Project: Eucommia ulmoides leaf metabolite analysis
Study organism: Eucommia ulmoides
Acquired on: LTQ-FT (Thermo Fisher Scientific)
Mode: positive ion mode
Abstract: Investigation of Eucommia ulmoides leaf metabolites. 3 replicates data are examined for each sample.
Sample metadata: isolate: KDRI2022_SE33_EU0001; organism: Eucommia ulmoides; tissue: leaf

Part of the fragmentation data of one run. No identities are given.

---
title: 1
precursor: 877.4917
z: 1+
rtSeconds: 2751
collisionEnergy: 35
mzs: [439.196, 535.232, 549.284, 551.408, 567.344, 583.366, 623.417, 625.452, 637.368, 679.381, 693.397, 697.408, 705.487, 721.331, 737.530, 749.434, 761.510, 778.861, 779.468, 791.379, 831.389, 859.428]
intensities: [2, 4, 2, 11, 7, 9, 2, 2, 2, 9, 3, 3, 2, 2, 3, 100, 6, 3, 13, 86, 2, 40]

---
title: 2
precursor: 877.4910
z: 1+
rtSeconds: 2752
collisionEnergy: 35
mzs: [535.456, 549.295, 551.316, 567.358, 583.333, 679.350, 693.256, 697.352, 721.342, 749.413, 759.527, 760.554, 761.479, 779.542, 790.922, 791.564, 819.637, 843.442, 858.502, 859.466]
intensities: [3, 3, 11, 7, 8, 7, 3, 3, 3, 100, 2, 3, 5, 10, 16, 54, 2, 2, 2, 36]

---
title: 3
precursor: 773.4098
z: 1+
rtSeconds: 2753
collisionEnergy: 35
mzs: [331.263, 465.265, 481.220, 533.294, 549.304, 550.331, 611.494, 705.462, 755.388]
intensities: [2, 85, 21, 12, 100, 2, 5, 3, 12]

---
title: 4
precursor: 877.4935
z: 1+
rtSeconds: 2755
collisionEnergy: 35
mzs: [535.434, 551.340, 567.408, 583.296, 679.420, 693.402, 697.367, 719.404, 737.441, 749.424, 760.408, 761.426, 778.422, 779.526, 791.319, 858.635, 859.506]
intensities: [2, 10, 7, 5, 8, 2, 3, 2, 3, 100, 2, 4, 3, 7, 53, 5, 29]

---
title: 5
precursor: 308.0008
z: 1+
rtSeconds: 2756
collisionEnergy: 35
mzs: [175.000, 180.154, 201.982, 208.061, 209.171, 216.135, 223.012, 238.051, 244.048, 245.064, 265.935, 280.065]
intensities: [9, 3, 31, 8, 10, 3, 3, 3, 90, 13, 54, 100]

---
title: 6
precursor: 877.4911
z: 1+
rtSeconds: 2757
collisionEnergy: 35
mzs: [439.197, 534.282, 549.232, 551.309, 567.308, 583.340, 623.293, 679.352, 693.516, 697.539, 737.382, 749.393, 760.474, 761.439, 778.472, 779.503, 789.583, 790.588, 791.524, 819.340, 858.912, 859.543]
intensities: [3, 2, 4, 12, 7, 6, 2, 8, 2, 3, 4, 100, 4, 5, 5, 8, 2, 8, 51, 2, 12, 29]

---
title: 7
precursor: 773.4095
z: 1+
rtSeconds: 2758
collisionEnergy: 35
mzs: [331.167, 465.263, 466.231, 481.265, 531.323, 533.291, 549.280, 550.350, 611.414, 675.336, 755.529]
intensities: [3, 100, 3, 3, 3, 2, 98, 4, 3, 3, 13]

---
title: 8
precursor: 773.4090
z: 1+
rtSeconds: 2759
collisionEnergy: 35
mzs: [331.291, 465.252, 466.255, 481.223, 549.303, 550.308, 611.406, 675.364, 755.401]
intensities: [3, 100, 2, 2, 96, 3, 4, 3, 8]

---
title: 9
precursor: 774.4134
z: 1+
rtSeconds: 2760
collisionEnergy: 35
mzs: [331.222, 465.279, 466.294, 549.311, 550.311, 611.339, 612.412, 676.461, 755.443, 756.413]
intensities: [3, 100, 47, 83, 60, 3, 3, 2, 3, 4]

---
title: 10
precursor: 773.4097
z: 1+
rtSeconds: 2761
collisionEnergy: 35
mzs: [331.322, 451.215, 465.256, 466.264, 549.278, 550.255, 611.397, 675.273, 755.346]
intensities: [3, 2, 94, 4, 100, 4, 3, 3, 4]

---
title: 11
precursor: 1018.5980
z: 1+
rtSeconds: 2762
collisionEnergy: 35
mzs: [515.733, 549.245, 625.822, 645.484, 659.774, 677.583, 680.506, 709.370, 711.360, 727.189, 732.768, 769.578, 792.497, 856.825, 857.518, 905.728, 921.301, 937.760, 938.712, 974.330, 1000.337, 1001.509]
intensities: [3, 11, 6, 7, 3, 4, 3, 3, 100, 4, 4, 9, 5, 6, 13, 4, 5, 5, 3, 7, 10, 24]

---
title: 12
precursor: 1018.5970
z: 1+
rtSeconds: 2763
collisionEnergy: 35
mzs: [317.077, 368.923, 405.312, 549.353, 647.612, 696.831, 697.501, 711.449, 732.468, 792.689, 834.633, 857.244, 866.274, 873.603, 878.958, 906.497, 907.354, 921.308, 950.716, 990.556, 1000.562, 1001.606]
intensities: [4, 4, 9, 9, 5, 5, 7, 100, 4, 12, 6, 15, 9, 9, 10, 5, 5, 9, 5, 6, 9, 9]

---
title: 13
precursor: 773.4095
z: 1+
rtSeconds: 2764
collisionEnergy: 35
mzs: [331.221, 451.240, 465.260, 466.258, 549.296, 550.346, 611.489, 675.358]
intensities: [2, 2, 88, 3, 100, 4, 3, 2]

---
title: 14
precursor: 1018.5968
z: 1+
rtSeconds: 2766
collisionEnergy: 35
mzs: [389.114, 513.116, 594.384, 607.415, 684.488, 695.374, 709.324, 711.510, 727.201, 741.457, 751.351, 792.632, 852.968, 857.562, 865.494, 898.286, 907.575, 931.980, 974.706, 990.524, 1000.329, 1001.871]
intensities: [10, 11, 13, 11, 16, 10, 12, 100, 25, 10, 12, 53, 10, 37, 27, 12, 16, 14, 27, 13, 26, 14]

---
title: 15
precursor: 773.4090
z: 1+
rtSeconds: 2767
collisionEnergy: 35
mzs: [451.211, 465.255, 466.263, 521.389, 549.291, 550.232, 611.411, 675.416]
intensities: [2, 84, 3, 2, 100, 4, 4, 2]

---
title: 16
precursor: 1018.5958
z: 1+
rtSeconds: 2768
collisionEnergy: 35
mzs: [471.392, 527.266, 549.231, 594.346, 620.529, 630.912, 640.039, 679.561, 711.413, 727.579, 736.599, 762.202, 774.441, 792.646, 841.708, 866.630, 962.378, 972.217, 989.545, 990.465, 999.704, 1000.842]
intensities: [48, 21, 28, 20, 17, 23, 32, 27, 86, 34, 17, 19, 20, 38, 25, 100, 22, 25, 18, 34, 34, 41]

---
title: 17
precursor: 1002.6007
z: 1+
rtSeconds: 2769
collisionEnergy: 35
mzs: [405.171, 533.367, 549.390, 695.394, 711.356, 829.373, 841.456]
intensities: [4, 14, 11, 70, 100, 5, 22]

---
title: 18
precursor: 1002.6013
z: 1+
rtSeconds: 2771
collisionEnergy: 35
mzs: [405.374, 532.807, 533.459, 549.373, 695.324, 711.426, 825.519, 829.421, 830.497, 841.447, 975.615, 983.405, 984.475]
intensities: [3, 2, 7, 18, 57, 100, 2, 10, 5, 15, 2, 5, 4]

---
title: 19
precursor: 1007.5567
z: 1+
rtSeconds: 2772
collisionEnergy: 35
mzs: [697.371, 713.375, 845.525, 851.413, 869.422, 891.473, 909.456, 921.468, 989.516]
intensities: [14, 12, 7, 2, 3, 2, 9, 100, 28]

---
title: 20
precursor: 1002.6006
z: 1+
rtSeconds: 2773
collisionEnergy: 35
mzs: [405.218, 533.443, 547.165, 549.332, 657.542, 679.605, 695.349, 711.417, 745.332, 826.712, 829.487, 830.464, 840.682, 841.577, 843.989, 890.532]
intensities: [4, 8, 2, 11, 3, 3, 71, 100, 2, 2, 3, 3, 2, 15, 3, 2]

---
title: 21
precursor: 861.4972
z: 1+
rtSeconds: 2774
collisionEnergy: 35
mzs: [549.335, 550.461, 551.329, 552.277, 695.405, 749.313, 762.433, 763.405, 775.416, 843.482]
intensities: [3, 6, 25, 5, 5, 2, 4, 11, 100, 27]

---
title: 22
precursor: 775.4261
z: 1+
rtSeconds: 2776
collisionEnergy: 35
mzs: [465.255, 551.289, 565.352, 580.317, 607.486, 608.394, 677.405, 689.347, 757.393]
intensities: [13, 16, 5, 3, 3, 2, 5, 100, 23]

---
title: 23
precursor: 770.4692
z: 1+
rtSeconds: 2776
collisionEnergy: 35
mzs: [475.403, 505.348, 515.384, 521.437, 527.569, 539.453, 551.536, 555.228, 595.112, 605.462, 606.582, 607.459, 608.542, 609.552, 625.562, 626.589, 683.765, 685.376, 697.052, 733.393, 751.351, 752.470]
intensities: [21, 8, 10, 11, 13, 24, 8, 21, 10, 9, 15, 100, 63, 8, 8, 8, 8, 8, 11, 12, 31, 25]

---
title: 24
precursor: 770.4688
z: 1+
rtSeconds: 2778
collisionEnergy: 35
mzs: [281.102, 349.107, 461.389, 475.327, 507.394, 539.443, 555.433, 557.432, 605.384, 607.483, 608.473, 656.434, 657.399, 692.362, 709.516, 716.985, 729.465, 733.257, 734.121, 749.779, 751.375, 752.548]
intensities: [12, 13, 10, 90, 13, 23, 45, 18, 11, 98, 100, 18, 19, 11, 13, 17, 10, 16, 14, 11, 46, 29]

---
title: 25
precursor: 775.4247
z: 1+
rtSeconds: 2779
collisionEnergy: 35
mzs: [465.232, 551.287, 677.360, 689.324, 757.426]
intensities: [11, 12, 4, 100, 18]

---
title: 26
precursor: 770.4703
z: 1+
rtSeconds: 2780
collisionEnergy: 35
mzs: [391.138, 475.350, 521.365, 527.268, 537.307, 539.341, 540.515, 555.445, 557.404, 607.444, 608.433, 609.493, 619.413, 656.398, 657.410, 685.464, 701.279, 716.765, 718.600, 734.646, 751.670, 752.615]
intensities: [12, 100, 11, 17, 13, 44, 19, 93, 20, 61, 51, 29, 29, 27, 12, 13, 12, 24, 13, 17, 33, 30]

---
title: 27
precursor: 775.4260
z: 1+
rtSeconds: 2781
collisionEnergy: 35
mzs: [465.228, 551.291, 677.357, 689.331, 757.418]
intensities: [11, 12, 5, 100, 18]

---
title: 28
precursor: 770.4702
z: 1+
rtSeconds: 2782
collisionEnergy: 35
mzs: [281.158, 391.411, 457.401, 463.392, 475.390, 521.241, 523.421, 539.486, 543.564, 555.341, 557.541, 573.394, 607.453, 608.349, 619.388, 656.280, 657.582, 699.400, 700.478, 716.982, 751.475, 752.484]
intensities: [14, 9, 21, 9, 100, 12, 11, 43, 9, 51, 20, 10, 40, 14, 15, 10, 21, 14, 9, 15, 23, 12]

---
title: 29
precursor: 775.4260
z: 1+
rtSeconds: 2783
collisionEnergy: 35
mzs: [465.251, 551.285, 677.458, 689.357, 757.423]
intensities: [12, 13, 5, 100, 18]

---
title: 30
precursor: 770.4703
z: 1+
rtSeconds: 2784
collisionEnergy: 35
mzs: [280.972, 475.439, 479.519, 514.530, 537.418, 539.283, 540.642, 555.346, 557.407, 560.488, 573.240, 607.484, 608.478, 609.396, 619.293, 656.603, 657.688, 678.131, 685.355, 701.356, 718.692, 752.585]
intensities: [29, 100, 11, 20, 14, 51, 12, 47, 19, 21, 22, 60, 41, 23, 12, 26, 24, 12, 23, 18, 16, 38]

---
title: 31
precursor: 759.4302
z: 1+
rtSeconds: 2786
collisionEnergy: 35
mzs: [465.254, 535.306, 597.390, 689.403]
intensities: [78, 100, 2, 8]

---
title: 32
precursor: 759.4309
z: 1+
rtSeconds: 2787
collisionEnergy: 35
mzs: [465.251, 535.313, 689.355]
intensities: [75, 100, 8]

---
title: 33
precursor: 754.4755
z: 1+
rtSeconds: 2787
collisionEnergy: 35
mzs: [386.357, 444.113, 463.117, 509.563, 531.271, 533.462, 551.247, 556.615, 621.450, 642.471, 652.582, 665.698, 684.483, 690.341, 696.434, 707.655, 719.192, 720.736, 722.406, 724.125, 736.289, 738.886]
intensities: [22, 19, 44, 42, 57, 26, 26, 24, 16, 28, 33, 28, 20, 22, 18, 20, 30, 34, 49, 20, 100, 20]

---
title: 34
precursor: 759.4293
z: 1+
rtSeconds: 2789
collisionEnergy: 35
mzs: [465.242, 535.325, 597.437, 689.360]
intensities: [78, 100, 3, 11]

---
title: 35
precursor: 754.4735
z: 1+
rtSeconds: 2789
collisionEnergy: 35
mzs: [331.255, 341.398, 383.089, 428.392, 448.533, 465.409, 477.497, 528.560, 533.267, 540.284, 557.453, 642.299, 664.341, 667.407, 682.767, 690.367, 694.497, 704.430, 707.328, 708.046, 710.812, 736.457]
intensities: [16, 11, 10, 13, 12, 21, 16, 16, 9, 23, 18, 14, 12, 10, 11, 18, 27, 28, 20, 12, 14, 100]

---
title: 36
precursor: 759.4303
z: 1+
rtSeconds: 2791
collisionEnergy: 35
mzs: [465.261, 535.295, 597.395, 689.370]
intensities: [85, 100, 2, 9]

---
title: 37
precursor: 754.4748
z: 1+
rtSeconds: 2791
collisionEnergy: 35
mzs: [221.277, 442.968, 465.434, 475.222, 493.324, 507.692, 525.631, 528.547, 531.426, 537.436, 539.450, 540.319, 587.268, 623.443, 641.625, 657.357, 670.819, 682.541, 695.836, 723.264, 736.137, 737.791]
intensities: [18, 17, 100, 43, 22, 27, 16, 33, 70, 22, 20, 41, 31, 21, 23, 20, 29, 26, 17, 40, 64, 29]

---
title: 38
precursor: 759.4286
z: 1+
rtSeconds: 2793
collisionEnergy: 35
mzs: [465.239, 535.297, 689.388]
intensities: [77, 100, 7]

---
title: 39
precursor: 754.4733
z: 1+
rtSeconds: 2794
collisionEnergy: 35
mzs: [372.755, 412.477, 465.206, 475.769, 503.657, 520.625, 531.486, 540.075, 552.679, 557.255, 625.395, 626.534, 635.692, 650.477, 689.998, 695.578, 701.460, 704.742, 732.930, 736.602, 740.769, 742.430]
intensities: [25, 10, 94, 11, 18, 10, 100, 28, 21, 15, 10, 18, 12, 12, 21, 11, 11, 20, 18, 26, 17, 19]

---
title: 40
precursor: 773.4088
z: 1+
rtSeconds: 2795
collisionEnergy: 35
mzs: [331.218, 465.265, 531.289, 549.302, 661.438, 675.351, 703.388, 755.409]
intensities: [3, 48, 11, 31, 3, 16, 2, 100]

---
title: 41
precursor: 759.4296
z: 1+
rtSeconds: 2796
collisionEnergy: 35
mzs: [465.267, 466.249, 535.286, 597.328, 689.401]
intensities: [80, 2, 100, 2, 9]

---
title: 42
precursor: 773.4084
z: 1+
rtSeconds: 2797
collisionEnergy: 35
mzs: [331.315, 465.242, 531.277, 549.294, 661.435, 675.449, 755.403]
intensities: [3, 48, 12, 32, 3, 15, 100]

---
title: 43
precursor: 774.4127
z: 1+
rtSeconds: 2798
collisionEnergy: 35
mzs: [331.236, 465.266, 466.301, 531.324, 532.393, 549.347, 550.311, 662.478, 675.392, 676.400, 704.432, 755.417, 756.425]
intensities: [3, 41, 25, 9, 7, 26, 21, 2, 8, 14, 3, 43, 100]

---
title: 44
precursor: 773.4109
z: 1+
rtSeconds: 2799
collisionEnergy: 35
mzs: [331.193, 465.252, 531.380, 549.315, 661.458, 675.368, 755.407]
intensities: [2, 43, 14, 31, 3, 16, 100]

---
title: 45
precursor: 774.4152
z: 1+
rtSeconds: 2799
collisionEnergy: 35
mzs: [331.185, 465.278, 466.276, 531.291, 532.322, 549.297, 550.314, 661.374, 675.400, 676.398, 704.395, 755.399, 756.390]
intensities: [4, 51, 24, 12, 8, 37, 23, 2, 13, 14, 3, 72, 100]

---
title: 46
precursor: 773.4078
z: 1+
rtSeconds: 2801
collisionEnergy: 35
mzs: [331.205, 465.264, 531.277, 549.331, 661.412, 675.383, 703.388, 755.404]
intensities: [3, 42, 12, 33, 3, 16, 3, 100]

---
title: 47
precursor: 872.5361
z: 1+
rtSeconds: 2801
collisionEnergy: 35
mzs: [275.329, 349.222, 365.313, 423.283, 433.455, 487.311, 501.364, 503.370, 513.422, 533.230, 543.500, 546.472, 549.413, 565.177, 607.521, 623.506, 625.506, 641.486, 657.447, 786.446, 853.589, 854.533]
intensities: [45, 42, 21, 20, 23, 20, 23, 22, 58, 30, 45, 44, 32, 36, 28, 63, 30, 20, 26, 36, 21, 100]

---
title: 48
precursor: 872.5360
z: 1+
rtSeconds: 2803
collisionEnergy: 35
mzs: [269.116, 275.278, 291.315, 349.267, 423.419, 445.302, 513.361, 525.518, 529.531, 533.411, 543.297, 546.282, 549.316, 565.413, 607.228, 623.399, 625.549, 641.353, 656.892, 786.287, 836.468, 854.359]
intensities: [12, 27, 13, 30, 11, 13, 28, 18, 14, 13, 43, 14, 13, 14, 13, 36, 21, 20, 12, 28, 13, 100]

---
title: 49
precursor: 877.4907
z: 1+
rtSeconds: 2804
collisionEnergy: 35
mzs: [595.327, 693.336, 705.353, 721.394, 748.448, 749.443, 773.503, 791.296, 858.595, 859.450]
intensities: [2, 4, 2, 3, 6, 3, 6, 100, 2, 12]

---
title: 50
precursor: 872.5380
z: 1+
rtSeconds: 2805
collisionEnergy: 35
mzs: [275.192, 291.257, 349.348, 364.960, 423.121, 503.416, 511.320, 513.409, 525.461, 533.319, 543.371, 549.306, 560.389, 565.411, 607.426, 623.361, 625.496, 640.180, 641.416, 657.336, 786.413, 854.381]
intensities: [27, 11, 27, 9, 10, 17, 17, 26, 15, 11, 46, 12, 8, 11, 20, 38, 12, 10, 12, 8, 26, 100]

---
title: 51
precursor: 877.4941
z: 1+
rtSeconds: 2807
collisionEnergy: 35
mzs: [551.433, 693.381, 705.397, 721.477, 739.409, 748.471, 749.519, 773.429, 791.322, 859.365]
intensities: [2, 4, 2, 3, 2, 3, 2, 6, 100, 14]

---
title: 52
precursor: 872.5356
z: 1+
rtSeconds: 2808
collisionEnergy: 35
mzs: [275.266, 331.406, 349.170, 423.321, 487.456, 503.285, 511.306, 513.475, 525.395, 527.463, 533.304, 543.305, 549.224, 607.421, 623.383, 625.526, 641.413, 692.498, 786.437, 838.459, 853.818, 854.449]
intensities: [29, 11, 34, 22, 13, 20, 16, 34, 19, 14, 14, 58, 14, 30, 57, 22, 23, 12, 24, 15, 12, 100]

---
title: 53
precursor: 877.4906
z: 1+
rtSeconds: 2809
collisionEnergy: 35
mzs: [551.312, 693.391, 705.365, 721.333, 723.394, 748.399, 749.491, 773.402, 791.336, 858.751, 859.464]
intensities: [2, 4, 2, 3, 2, 3, 3, 6, 100, 2, 11]

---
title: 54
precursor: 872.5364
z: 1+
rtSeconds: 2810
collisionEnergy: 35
mzs: [275.234, 291.244, 349.314, 423.329, 503.287, 513.408, 515.367, 525.428, 529.448, 533.401, 543.388, 549.364, 559.373, 607.436, 623.369, 625.496, 641.513, 692.368, 775.573, 785.656, 786.457, 854.392]
intensities: [26, 22, 38, 32, 24, 36, 14, 20, 15, 25, 67, 20, 20, 37, 79, 26, 24, 21, 17, 17, 27, 100]

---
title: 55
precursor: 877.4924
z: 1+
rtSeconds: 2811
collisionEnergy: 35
mzs: [693.447, 721.379, 748.433, 749.441, 773.419, 791.308, 859.440]
intensities: [4, 2, 4, 4, 5, 100, 12]

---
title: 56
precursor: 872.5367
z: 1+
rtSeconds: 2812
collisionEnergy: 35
mzs: [269.303, 273.166, 275.252, 291.111, 349.267, 423.283, 449.210, 451.328, 487.464, 513.491, 525.510, 527.490, 533.336, 543.399, 549.375, 581.488, 607.449, 623.504, 625.345, 641.386, 775.384, 854.502]
intensities: [16, 16, 35, 19, 48, 27, 18, 18, 17, 56, 30, 21, 40, 58, 21, 17, 28, 57, 23, 21, 16, 100]

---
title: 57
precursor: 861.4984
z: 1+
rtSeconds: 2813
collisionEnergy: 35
mzs: [525.237, 535.320, 551.189, 552.294, 553.387, 567.355, 609.345, 677.428, 695.419, 705.356, 707.397, 723.359, 763.492, 775.441, 843.397]
intensities: [3, 3, 25, 3, 2, 2, 3, 4, 21, 4, 3, 3, 9, 100, 28]

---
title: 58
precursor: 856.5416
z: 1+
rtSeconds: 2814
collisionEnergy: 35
mzs: [349.303, 449.307, 513.386, 525.479, 527.469, 529.417, 533.365, 543.358, 547.304, 549.370, 560.984, 563.310, 565.279, 595.394, 607.313, 613.431, 623.350, 769.225, 821.081, 837.506, 838.549, 839.457]
intensities: [3, 3, 3, 6, 5, 3, 13, 15, 11, 100, 5, 3, 9, 7, 6, 25, 4, 3, 5, 7, 15, 20]

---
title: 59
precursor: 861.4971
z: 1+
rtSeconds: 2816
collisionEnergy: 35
mzs: [525.308, 535.342, 551.288, 567.250, 609.375, 677.443, 695.427, 705.366, 707.441, 723.446, 733.434, 763.382, 775.420, 843.432]
intensities: [3, 2, 21, 2, 3, 4, 19, 3, 3, 3, 2, 10, 100, 25]

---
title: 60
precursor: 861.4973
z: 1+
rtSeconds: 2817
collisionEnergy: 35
mzs: [535.378, 550.739, 551.356, 609.347, 677.422, 695.387, 705.414, 707.309, 723.363, 763.516, 775.419, 843.511]
intensities: [2, 3, 17, 3, 4, 20, 3, 3, 2, 8, 100, 23]

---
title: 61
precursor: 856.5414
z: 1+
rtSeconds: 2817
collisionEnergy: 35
mzs: [335.302, 349.213, 463.385, 525.539, 527.450, 533.362, 543.486, 547.312, 549.370, 565.420, 595.399, 607.472, 613.393, 623.453, 625.495, 695.475, 705.310, 787.411, 821.572, 837.492, 838.421, 839.478]
intensities: [4, 4, 4, 4, 4, 4, 14, 7, 100, 8, 8, 4, 15, 7, 5, 4, 4, 3, 5, 8, 9, 11]

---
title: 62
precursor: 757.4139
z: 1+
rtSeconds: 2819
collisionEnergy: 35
mzs: [315.268, 465.249, 466.332, 533.311, 534.341, 595.434]
intensities: [3, 90, 2, 100, 4, 3]

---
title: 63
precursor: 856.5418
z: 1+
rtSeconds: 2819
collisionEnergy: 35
mzs: [331.257, 451.440, 463.413, 469.288, 513.365, 527.455, 533.275, 543.436, 547.410, 548.754, 549.403, 550.471, 561.098, 595.392, 607.568, 613.564, 687.399, 695.724, 821.231, 837.548, 838.500, 839.598]
intensities: [5, 5, 8, 5, 10, 11, 11, 13, 12, 7, 100, 7, 9, 7, 9, 26, 5, 7, 13, 14, 26, 16]
